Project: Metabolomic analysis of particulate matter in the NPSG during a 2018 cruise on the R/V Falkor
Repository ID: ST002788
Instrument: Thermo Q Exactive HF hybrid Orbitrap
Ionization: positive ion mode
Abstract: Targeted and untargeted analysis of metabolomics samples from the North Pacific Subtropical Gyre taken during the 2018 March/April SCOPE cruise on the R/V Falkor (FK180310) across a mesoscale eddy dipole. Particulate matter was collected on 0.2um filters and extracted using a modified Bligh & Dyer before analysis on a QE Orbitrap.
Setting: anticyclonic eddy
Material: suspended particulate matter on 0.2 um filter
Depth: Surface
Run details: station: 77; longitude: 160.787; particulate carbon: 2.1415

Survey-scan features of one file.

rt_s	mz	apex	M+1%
1227	664.849	1.8e5	-
1227	821.762	1.5e5	-
1227	514.834	1.5e5	-
1227	485.830	1.5e5	-
1227	527.825	1.5e5	-
1228	547.833	2.4e5	-
1228	768.779	2.3e5	-
1228	765.742	1.4e5	-
1228	705.807	1.2e5	-
1229	714.768	3.3e5	-
1229	544.829	2.0e5	-
1229	740.817	1.8e5	-
1229	600.815	1.8e5	-
1229	359.895	1.2e5	-
1230	761.293	1.7e5	-
1230	852.762	1.5e5	-
1230	725.319	1.3e5	-
1230	803.286	1.2e5	-
1230	234.077	1.2e5	-
1231	832.314	2.3e5	-
1231	254.932	2.0e5	-
1231	237.110	1.7e5	-
1231	90.526	1.4e5	-
1232	612.869	3.6e5	-
1232	851.791	2.0e5	-
1232	883.762	2.0e5	-
1232	776.766	1.9e5	-
1232	660.779	1.5e5	-
1232	700.798	1.5e5	-
1232	129.030	1.5e5	-
1232	714.738	1.3e5	-
1232	708.812	1.2e5	-
1232	842.710	1.1e5	-
1232	750.803	1.0e5	-
1233	611.805	3.0e5	-
1233	103.051	1.7e5	-
1233	253.932	1.3e5	-
1233	532.834	1.3e5	-
1233	336.872	1.2e5	-
1233	128.877	2.0e5	-
